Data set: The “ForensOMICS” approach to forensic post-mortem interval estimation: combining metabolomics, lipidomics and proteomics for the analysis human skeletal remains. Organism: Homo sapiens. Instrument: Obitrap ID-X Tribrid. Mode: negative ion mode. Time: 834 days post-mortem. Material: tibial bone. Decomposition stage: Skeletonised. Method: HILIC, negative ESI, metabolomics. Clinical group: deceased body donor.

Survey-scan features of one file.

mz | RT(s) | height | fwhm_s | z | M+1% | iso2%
1006.569 | 167 | 6.8e4 | 8 | - | - | -
610.493 | 167 | 6.5e4 | 6 | - | - | -
353.304 | 167 | 6.4e4 | 6 | - | - | -
524.368 | 167 | 6.4e4 | 5 | - | - | -
626.448 | 167 | 6.2e4 | 4 | - | - | -
501.310 | 167 | 6.0e4 | 6 | - | - | -
398.289 | 167 | 5.4e4 | 5 | - | - | -
547.434 | 167 | 5.1e4 | 8 | - | - | -
1113.016 | 167 | 4.6e4 | 5 | - | - | -
567.460 | 167 | 4.5e4 | 6 | - | - | -
573.449 | 167 | 4.4e4 | 9 | - | - | -
354.165 | 167 | 4.0e4 | 7 | - | - | -
555.408 | 167 | 3.9e4 | 8 | - | - | -
541.394 | 167 | 3.7e4 | 4 | - | - | -
422.337 | 167 | 3.5e4 | 4 | - | - | -
730.826 | 167 | 3.3e4 | 11 | - | - | -
465.393 | 167 | 3.2e4 | 7 | - | - | -
413.265 | 167 | 3.1e4 | 4 | - | - | -
644.195 | 167 | 3.0e4 | 2 | - | - | -
511.173 | 168 | 1.5e5 | 16 | - | - | -
533.289 | 168 | 1.4e5 | 5 | - | - | -
477.302 | 168 | 1.1e5 | 4 | 1 | 32 | -
452.860 | 168 | 1.0e5 | 13 | - | - | -
659.544 | 168 | 6.9e4 | 6 | - | - | -
664.463 | 168 | 6.5e4 | 6 | - | - | -
859.532 | 168 | 6.0e4 | 6 | 1 | 70 | -
561.377 | 168 | 4.9e4 | 6 | - | - | -
656.823 | 168 | 4.9e4 | 8 | - | - | -
535.384 | 168 | 4.8e4 | 4 | - | - | -
718.363 | 168 | 4.8e4 | 11 | - | - | -
583.213 | 168 | 4.8e4 | 18 | - | - | -
452.310 | 168 | 4.6e4 | 10 | - | - | -
609.421 | 168 | 4.5e4 | 6 | - | - | -
724.870 | 168 | 4.2e4 | 6 | - | - | -
559.482 | 168 | 4.2e4 | 5 | - | - | -
713.472 | 168 | 3.7e4 | 15 | - | - | -
431.315 | 168 | 3.6e4 | 7 | - | - | -
939.608 | 168 | 3.2e4 | 2 | - | - | -
394.306 | 168 | 3.1e4 | 2 | - | - | -
483.300 | 168 | 1.1e5 | 6 | 1 | 46 | -
752.495 | 168 | 1.1e5 | 5 | - | - | -
551.379 | 168 | 9.8e4 | 6 | 1 | 47 | -
588.835 | 168 | 8.4e4 | 6 | - | - | -
375.255 | 168 | 7.3e4 | 8 | 1 | 37 | 105
590.444 | 168 | 6.8e4 | 6 | - | - | -
702.594 | 168 | 6.5e4 | 6 | - | - | -
595.490 | 168 | 6.3e4 | 12 | 1 | 53 | -
359.260 | 168 | 5.8e4 | 7 | - | - | -
463.325 | 168 | 5.5e4 | 9 | - | - | -
1111.002 | 168 | 5.4e4 | 5 | - | - | -
669.429 | 168 | 5.2e4 | 5 | 1 | 68 | -
610.388 | 168 | 5.1e4 | 9 | - | - | -
521.163 | 168 | 4.5e4 | 8 | - | - | -
519.368 | 168 | 4.4e4 | 6 | - | - | -
601.278 | 168 | 4.1e4 | 5 | - | - | -
498.304 | 168 | 3.6e4 | 8 | - | - | -
563.268 | 168 | 3.6e4 | 7 | - | - | -
375.147 | 168 | 2.9e4 | 5 | - | - | -
631.532 | 168 | 2.8e4 | 6 | - | - | -
474.156 | 169 | 1.7e5 | 6 | - | - | -
527.287 | 169 | 1.5e5 | 11 | 1 | 40 | -
509.328 | 169 | 1.3e5 | 4 | 1 | 31 | -
582.878 | 169 | 1.3e5 | 8 | - | - | -
751.529 | 169 | 1.2e5 | 5 | 1 | 37 | -
763.573 | 169 | 1.2e5 | 5 | - | - | -
477.323 | 169 | 1.2e5 | 5 | - | - | -
504.342 | 169 | 1.1e5 | 5 | - | - | -
587.450 | 169 | 1.0e5 | 7 | 1 | 56 | -
591.387 | 169 | 1.0e5 | 4 | 1 | 44 | -
520.848 | 169 | 9.9e4 | 10 | - | - | -
1005.565 | 169 | 9.8e4 | 7 | - | - | -
422.111 | 169 | 8.6e4 | 12 | - | - | -
384.873 | 169 | 8.6e4 | 13 | - | - | -
725.125 | 169 | 8.3e4 | 6 | - | - | -
657.138 | 169 | 8.2e4 | 6 | - | - | -
499.434 | 169 | 8.2e4 | 6 | - | - | -
583.474 | 169 | 7.7e4 | 4 | - | - | -
456.342 | 169 | 7.6e4 | 4 | - | - | -
473.155 | 169 | 7.5e4 | 7 | - | - | -
979.550 | 169 | 7.3e4 | 8 | 1 | 86 | -
549.417 | 169 | 7.2e4 | 5 | - | - | -
611.435 | 169 | 7.0e4 | 5 | - | - | -
533.453 | 169 | 7.0e4 | 5 | - | - | -
525.450 | 169 | 6.3e4 | 8 | - | - | -
499.294 | 169 | 6.2e4 | 6 | 1 | 41 | -
375.208 | 169 | 6.2e4 | 8 | - | - | -
616.460 | 169 | 6.1e4 | 6 | - | - | -
505.334 | 169 | 6.0e4 | 6 | - | - | -
533.405 | 169 | 6.0e4 | 5 | - | - | -
763.532 | 169 | 5.6e4 | 4 | - | - | -
615.499 | 169 | 5.5e4 | 4 | - | - | -
379.351 | 169 | 5.4e4 | 9 | - | - | -
589.150 | 169 | 5.3e4 | 6 | - | - | -
755.529 | 169 | 5.2e4 | 5 | - | - | -
650.353 | 169 | 5.1e4 | 3 | - | - | -
1126.625 | 169 | 5.1e4 | 6 | - | - | -
737.516 | 169 | 5.0e4 | 8 | - | - | -
403.161 | 169 | 5.0e4 | 7 | - | - | -
565.445 | 169 | 5.0e4 | 8 | - | - | -
424.145 | 169 | 4.9e4 | 6 | - | - | -
613.394 | 169 | 4.9e4 | 8 | - | - | -
467.408 | 169 | 4.8e4 | 7 | - | - | -
565.394 | 169 | 4.7e4 | 7 | - | - | -
433.331 | 169 | 4.6e4 | 9 | - | - | -
689.391 | 169 | 4.6e4 | 6 | - | - | -
576.468 | 169 | 4.4e4 | 7 | - | - | -
531.388 | 169 | 4.3e4 | 4 | - | - | -
373.239 | 169 | 4.3e4 | 6 | - | - | -
451.377 | 169 | 4.2e4 | 6 | - | - | -
575.432 | 169 | 4.1e4 | 5 | - | - | -
536.881 | 169 | 4.1e4 | 9 | - | - | -
623.435 | 169 | 4.1e4 | 5 | - | - | -
396.846 | 169 | 3.9e4 | 11 | - | - | -
541.370 | 169 | 3.8e4 | 3 | - | - | -
525.309 | 169 | 3.8e4 | 7 | - | - | -
497.419 | 169 | 3.7e4 | 4 | - | - | -
353.198 | 169 | 3.7e4 | 6 | - | - | -
441.332 | 169 | 3.3e4 | 5 | - | - | -
385.189 | 169 | 3.1e4 | 6 | - | - | -
604.870 | 169 | 3.1e4 | 8 | - | - | -
430.926 | 169 | 3.0e4 | 5 | - | - | -
475.155 | 170 | 1.3e5 | 6 | - | - | -
475.375 | 170 | 1.3e5 | 5 | 1 | 25 | -
678.478 | 170 | 1.2e5 | 5 | - | - | -
476.156 | 170 | 1.2e5 | 6 | - | - | -
381.335 | 170 | 1.0e5 | 4 | - | - | -
656.882 | 170 | 8.9e4 | 5 | - | - | -
421.297 | 170 | 8.5e4 | 8 | - | - | -
650.447 | 170 | 8.2e4 | 7 | - | - | -
778.510 | 170 | 7.4e4 | 3 | - | - | -
662.839 | 170 | 7.1e4 | 8 | - | - | -
527.466 | 170 | 6.7e4 | 12 | 1 | 40 | -
481.284 | 170 | 6.5e4 | 7 | - | - | -
396.204 | 170 | 4.8e4 | 6 | - | - | -
1125.622 | 170 | 4.6e4 | 6 | - | - | -
527.180 | 170 | 4.5e4 | 4 | - | - | -
793.112 | 170 | 4.2e4 | 6 | - | - | -
549.450 | 170 | 4.1e4 | 9 | - | - | -
432.331 | 170 | 3.8e4 | 5 | - | - | -
815.513 | 170 | 3.4e4 | 4 | - | - | -
641.196 | 170 | 3.2e4 | 5 | - | - | -
428.299 | 170 | 3.2e4 | 6 | - | - | -
663.155 | 170 | 3.1e4 | 5 | - | - | -
397.087 | 170 | 1.5e5 | 9 | - | - | -
513.377 | 170 | 1.5e5 | 5 | - | - | -
526.865 | 170 | 1.4e5 | 12 | - | - | -
594.852 | 170 | 1.1e5 | 8 | - | - | -
471.157 | 170 | 9.9e4 | 6 | - | - | -
749.514 | 170 | 9.8e4 | 5 | - | - | -
528.345 | 170 | 8.8e4 | 5 | - | - | -
436.352 | 170 | 8.2e4 | 4 | - | - | -
397.330 | 170 | 8.2e4 | 7 | - | - | -
471.378 | 170 | 8.1e4 | 4 | - | - | -
600.373 | 170 | 8.1e4 | 15 | - | - | -
497.278 | 170 | 8.0e4 | 4 | - | - | -
459.195 | 170 | 8.0e4 | 5 | - | - | -
441.280 | 170 | 7.0e4 | 11 | - | - | -
383.351 | 170 | 6.3e4 | 7 | - | - | -
684.425 | 170 | 5.9e4 | 10 | - | - | -
532.821 | 170 | 5.3e4 | 9 | - | - | -
650.865 | 170 | 5.2e4 | 8 | - | - | -
362.939 | 170 | 5.1e4 | 8 | - | - | -
468.895 | 170 | 5.1e4 | 9 | - | - | -
396.889 | 170 | 5.0e4 | 6 | - | - | -
540.399 | 170 | 4.6e4 | 4 | - | - | -
562.267 | 170 | 4.6e4 | 8 | - | - | -
586.357 | 170 | 4.3e4 | 12 | - | - | -
391.250 | 170 | 4.3e4 | 10 | - | - | -
799.129 | 170 | 4.1e4 | 6 | - | - | -
503.373 | 170 | 4.0e4 | 6 | - | - | -
612.298 | 170 | 3.7e4 | 12 | - | - | -
775.179 | 170 | 3.5e4 | 5 | - | - | -
379.319 | 170 | 3.0e4 | 5 | - | - | -
580.528 | 171 | 1.6e5 | 5 | 1 | 42 | -
451.308 | 171 | 1.5e5 | 16 | - | - | -
701.591 | 171 | 1.4e5 | 6 | - | - | -
538.490 | 171 | 1.1e5 | 4 | - | - | -
404.289 | 171 | 1.0e5 | 8 | - | - | -
637.452 | 171 | 7.6e4 | 6 | - | - | -
805.619 | 171 | 7.5e4 | 12 | - | - | -
591.460 | 171 | 6.8e4 | 14 | 1 | 36 | -
406.305 | 171 | 6.3e4 | 8 | - | - | -
391.206 | 171 | 5.5e4 | 6 | - | - | -
686.426 | 171 | 5.0e4 | 14 | - | - | -
747.499 | 171 | 4.8e4 | 5 | - | - | -
627.418 | 171 | 4.4e4 | 4 | - | - | -
386.289 | 171 | 3.6e4 | 8 | - | - | -
411.232 | 171 | 3.2e4 | 4 | - | - | -
354.242 | 171 | 2.9e4 | 5 | - | - | -
862.598 | 171 | 1.0e5 | 5 | - | - | -
489.320 | 171 | 8.2e4 | 8 | - | - | -
764.575 | 171 | 6.7e4 | 13 | - | - | -
521.404 | 171 | 4.9e4 | 5 | 2 | 75 | -
611.349 | 171 | 4.8e4 | 5 | - | - | -
464.833 | 171 | 4.7e4 | 13 | 3 | 84 | -
507.320 | 171 | 4.5e4 | 4 | - | - | -
679.480 | 171 | 4.5e4 | 4 | - | - | -
600.810 | 171 | 3.5e4 | 6 | - | - | -
377.130 | 171 | 3.4e4 | 6 | - | - | -
538.383 | 171 | 3.4e4 | 5 | - | - | -
369.185 | 171 | 3.2e4 | 8 | - | - | -
372.274 | 171 | 3.1e4 | 5 | - | - | -
480.342 | 171 | 3.0e4 | 4 | - | - | -
376.106 | 171 | 3.0e4 | 11 | - | - | -
577.481 | 172 | 1.1e5 | 16 | 1 | 38 | -
622.503 | 172 | 5.9e4 | 5 | - | - | -
666.478 | 172 | 5.1e4 | 7 | - | - | -
514.381 | 172 | 4.2e4 | 5 | - | - | -
625.448 | 172 | 4.1e4 | 5 | - | - | -
750.518 | 172 | 3.8e4 | 3 | - | - | -
395.943 | 172 | 2.9e4 | 12 | - | - | -
1069.674 | 172 | 2.9e4 | 4 | - | - | -
660.398 | 173 | 1.4e5 | 15 | 1 | 28 | -
860.582 | 173 | 6.6e4 | 5 | - | - | -
494.150 | 173 | 6.2e4 | 19 | - | - | -
574.383 | 173 | 5.9e4 | 7 | - | - | -
431.190 | 173 | 5.6e4 | 8 | - | - | -
447.298 | 173 | 5.4e4 | 9 | - | - | -
475.324 | 173 | 4.6e4 | 4 | - | - | -
551.466 | 173 | 4.4e4 | 10 | - | - | -
809.589 | 173 | 4.3e4 | 15 | - | - | -
559.378 | 173 | 4.1e4 | 4 | - | - | -
519.388 | 173 | 3.7e4 | 17 | - | - | -
641.514 | 173 | 3.6e4 | 5 | - | - | -
620.408 | 173 | 3.5e4 | 5 | - | - | -
413.265 | 173 | 3.4e4 | 7 | - | - | -
630.366 | 173 | 3.1e4 | 7 | - | - | -
825.437 | 173 | 3.0e4 | 10 | - | - | -
727.607 | 173 | 1.1e5 | 6 | 1 | 58 | 24
411.268 | 173 | 7.8e4 | 8 | - | - | -
685.560 | 173 | 7.5e4 | 6 | 1 | 53 | -
998.650 | 173 | 7.5e4 | 7 | 1 | 86 | -
688.389 | 173 | 6.2e4 | 16 | - | - | -
396.257 | 173 | 6.1e4 | 6 | - | - | -
596.400 | 173 | 5.9e4 | 11 | - | - | -
572.341 | 173 | 5.5e4 | 9 | - | - | -
569.381 | 173 | 4.8e4 | 5 | - | - | -
460.328 | 173 | 4.7e4 | 4 | - | - | -
361.269 | 173 | 4.4e4 | 5 | - | - | -
625.260 | 173 | 4.2e4 | 15 | - | - | -
532.279 | 173 | 4.0e4 | 3 | - | - | -
578.512 | 173 | 3.9e4 | 4 | - | - | -
495.151 | 173 | 3.7e4 | 13 | - | - | -
371.235 | 173 | 3.5e4 | 11 | - | - | -
526.384 | 173 | 3.5e4 | 5 | - | - | -
499.330 | 173 | 3.2e4 | 9 | - | - | -
447.134 | 173 | 3.0e4 | 5 | - | - | -
370.242 | 174 | 9.2e4 | 12 | - | - | -
400.145 | 174 | 6.0e4 | 5 | - | - | -
604.459 | 174 | 6.0e4 | 4 | - | - | -
512.175 | 174 | 5.1e4 | 15 | - | - | -
1104.967 | 174 | 4.4e4 | 7 | - | - | -
368.258 | 174 | 3.8e4 | 5 | - | - | -
472.329 | 174 | 3.6e4 | 8 | - | - | -
642.433 | 174 | 3.2e4 | 8 | - | - | -
557.381 | 174 | 1.0e5 | 5 | 1 | 36 | -
584.400 | 174 | 8.8e4 | 4 | 1 | 43 | -
772.483 | 174 | 7.9e4 | 17 | 1 | 69 | -
606.321 | 174 | 6.9e4 | 7 | - | - | -
407.351 | 174 | 5.8e4 | 8 | - | - | -
383.176 | 174 | 5.7e4 | 6 | - | - | -
496.303 | 174 | 5.5e4 | 7 | - | - | -
676.389 | 174 | 5.3e4 | 8 | - | - | -
559.304 | 174 | 5.1e4 | 6 | 1 | 37 | -
1051.676 | 174 | 4.8e4 | 5 | 1 | 61 | -
499.349 | 174 | 4.3e4 | 6 | - | - | -
639.412 | 174 | 4.2e4 | 5 | - | - | -
852.567 | 174 | 4.1e4 | 5 | - | - | -
417.335 | 174 | 4.1e4 | 8 | - | - | -
501.391 | 174 | 3.6e4 | 7 | - | - | -
1023.575 | 174 | 3.4e4 | 7 | - | - | -
608.318 | 174 | 3.4e4 | 6 | - | - | -
547.482 | 174 | 3.3e4 | 7 | - | - | -
493.153 | 174 | 3.1e4 | 4 | - | - | -
537.199 | 174 | 3.1e4 | 11 | - | - | -
684.453 | 174 | 3.0e4 | 5 | - | - | -
586.324 | 174 | 3.0e4 | 8 | - | - | -
370.294 | 175 | 1.3e5 | 6 | - | - | -
395.264 | 175 | 1.1e5 | 9 | - | - | -
360.265 | 175 | 9.4e4 | 5 | - | - | -
438.287 | 175 | 8.1e4 | 8 | - | - | -
356.258 | 175 | 7.5e4 | 5 | - | - | -
573.061 | 175 | 7.4e4 | 5 | - | - | -
453.346 | 175 | 6.4e4 | 6 | - | - | -
571.063 | 175 | 5.2e4 | 5 | 3 | 81 | -
649.370 | 175 | 4.5e4 | 8 | - | - | -
615.166 | 175 | 4.3e4 | 8 | - | - | -
634.343 | 175 | 3.8e4 | 9 | - | - | -
387.285 | 175 | 3.1e4 | 5 | - | - | -
592.492 | 175 | 2.9e4 | 7 | - | - | -
730.436 | 176 | 1.5e5 | 19 | - | - | -
509.350 | 176 | 1.0e5 | 9 | - | - | -
581.425 | 176 | 9.1e4 | 6 | 1 | 28 | -
366.278 | 176 | 7.6e4 | 5 | - | - | -
732.436 | 176 | 4.7e4 | 13 | - | - | -
547.178 | 176 | 4.3e4 | 7 | - | - | -
650.366 | 176 | 4.2e4 | 9 | 1 | 38 | -
362.263 | 176 | 4.2e4 | 4 | - | - | -
567.085 | 176 | 3.9e4 | 5 | - | - | -
370.158 | 176 | 3.8e4 | 16 | - | - | -
699.464 | 176 | 3.7e4 | 6 | - | - | -
575.058 | 176 | 3.7e4 | 5 | - | - | -
390.901 | 176 | 2.9e4 | 8 | - | - | -
495.299 | 176 | 1.5e5 | 6 | - | - | -
811.539 | 176 | 9.9e4 | 5 | - | - | -
797.525 | 176 | 9.9e4 | 12 | 1 | 45 | -
590.279 | 176 | 8.2e4 | 7 | 1 | 44 | -
811.571 | 176 | 7.7e4 | 7 | - | - | -
379.177 | 176 | 6.7e4 | 6 | - | - | -
606.437 | 176 | 6.4e4 | 6 | - | - | -
683.153 | 176 | 5.8e4 | 4 | - | - | -
598.416 | 176 | 5.6e4 | 6 | - | - | -
449.159 | 176 | 5.1e4 | 5 | - | - | -
561.301 | 176 | 4.9e4 | 10 | - | - | -
697.464 | 176 | 4.7e4 | 7 | - | - | -
580.383 | 176 | 4.3e4 | 7 | - | - | -
605.401 | 176 | 3.6e4 | 4 | - | - | -
838.586 | 176 | 3.6e4 | 6 | - | - | -
542.360 | 176 | 3.5e4 | 4 | - | - | -
452.409 | 176 | 3.2e4 | 5 | - | - | -
646.421 | 176 | 3.2e4 | 8 | - | - | -
558.295 | 176 | 3.1e4 | 4 | - | - | -
450.368 | 176 | 2.9e4 | 5 | - | - | -
513.363 | 177 | 1.1e5 | 5 | 1 | 36 | -
633.340 | 177 | 7.0e4 | 11 | - | - | -
385.305 | 177 | 6.9e4 | 6 | 1 | 29 | -
487.345 | 177 | 6.8e4 | 7 | - | - | -
698.468 | 177 | 4.0e4 | 6 | - | - | -
680.494 | 177 | 3.8e4 | 5 | - | - | -
371.298 | 177 | 3.2e4 | 5 | - | - | -
689.391 | 177 | 3.1e4 | 9 | 1 | 57 | -
541.372 | 177 | 3.0e4 | 6 | - | - | -
787.496 | 177 | 2.9e4 | 5 | - | - | -
486.345 | 177 | 9.9e4 | 5 | - | - | -
512.430 | 177 | 3.8e4 | 6 | - | - | -
416.281 | 178 | 8.3e4 | 23 | 1 | 29 | -
607.441 | 178 | 7.7e4 | 6 | 1 | 41 | -
387.201 | 178 | 3.9e4 | 5 | - | - | -
751.140 | 178 | 3.3e4 | 8 | - | - | -
577.444 | 178 | 1.7e5 | 5 | 1 | 49 | 9
610.350 | 178 | 3.7e4 | 5 | - | - | -
812.576 | 178 | 3.7e4 | 5 | - | - | -
624.431 | 178 | 3.6e4 | 4 | - | - | -
605.426 | 178 | 3.5e4 | 7 | - | - | -
507.320 | 179 | 5.0e4 | 4 | 1 | 44 | -
837.618 | 179 | 3.9e4 | 12 | - | - | -
387.095 | 179 | 3.8e4 | 4 | - | - | -
653.447 | 179 | 3.4e4 | 4 | - | - | -
670.464 | 179 | 3.0e4 | 6 | - | - | -
821.470 | 179 | 3.0e4 | 10 | - | - | -
380.861 | 179 | 2.9e4 | 18 | - | - | -
809.553 | 179 | 5.9e4 | 9 | - | - | -
671.448 | 179 | 3.7e4 | 6 | - | - | -
382.273 | 179 | 3.1e4 | 6 | - | - | -
377.163 | 180 | 1.0e5 | 6 | 1 | 18 | 13
645.127 | 180 | 6.8e4 | 6 | 1 | 53 | 64
1123.806 | 180 | 4.3e4 | 6 | - | - | -
672.147 | 180 | 3.8e4 | 6 | 1 | 47 | -
721.417 | 180 | 3.2e4 | 3 | 1 | 59 | -
697.409 | 180 | 3.1e4 | 17 | - | - | -
537.377 | 181 | 1.3e5 | 7 | 1 | 41 | -
933.558 | 181 | 4.3e4 | 7 | - | - | -
935.571 | 181 | 4.2e4 | 7 | - | - | -
469.911 | 181 | 3.5e4 | 13 | - | - | -
1065.692 | 181 | 6.6e4 | 7 | 1 | 49 | 21
1179.670 | 181 | 4.5e4 | 6 | 1 | 66 | -
810.556 | 181 | 4.4e4 | 12 | - | - | -
993.566 | 182 | 3.7e4 | 9 | - | - | -
467.336 | 182 | 3.4e4 | 6 | - | - | -
836.616 | 182 | 1.4e5 | 13 | - | - | -
506.427 | 182 | 1.1e5 | 8 | - | - | -
772.373 | 182 | 8.4e4 | 24 | - | - | -
501.310 | 182 | 8.0e4 | 6 | 1 | 39 | -
826.587 | 182 | 6.2e4 | 10 | - | - | -
645.297 | 182 | 5.7e4 | 6 | 1 | 45 | -
638.345 | 182 | 5.6e4 | 4 | 1 | 32 | -
478.363 | 182 | 5.4e4 | 6 | - | - | -
385.330 | 182 | 4.2e4 | 11 | - | - | -
489.310 | 182 | 3.9e4 | 8 | - | - | -
731.329 | 182 | 3.7e4 | 24 | - | - | -
934.562 | 182 | 3.4e4 | 6 | - | - | -
1082.683 | 182 | 3.0e4 | 6 | 1 | 80 | -
812.543 | 183 | 4.0e4 | 13 | - | - | -
949.587 | 183 | 8.7e4 | 9 | 1 | 58 | 27
465.356 | 183 | 4.0e4 | 7 | - | - | -
794.570 | 183 | 3.7e4 | 6 | - | - | -
903.599 | 183 | 3.2e4 | 11 | 1 | 59 | -
567.410 | 184 | 1.2e5 | 6 | 1 | 38 | -
557.382 | 184 | 5.5e4 | 6 | - | - | -
852.603 | 184 | 4.8e4 | 8 | 1 | 59 | -
510.389 | 185 | 1.4e5 | 5 | 1 | 34 | -
624.366 | 185 | 1.1e5 | 5 | 1 | 47 | 13
419.351 | 185 | 1.1e5 | 6 | 1 | 34 | -
825.582 | 185 | 1.1e5 | 13 | - | - | -
500.360 | 185 | 7.4e4 | 5 | 1 | 48 | 21
530.368 | 185 | 6.3e4 | 20 | - | - | -
483.300 | 185 | 5.5e4 | 5 | 1 | 46 | -
521.405 | 185 | 4.6e4 | 4 | - | - | -
827.583 | 185 | 4.6e4 | 8 | - | - | -
495.366 | 185 | 4.3e4 | 5 | - | - | -
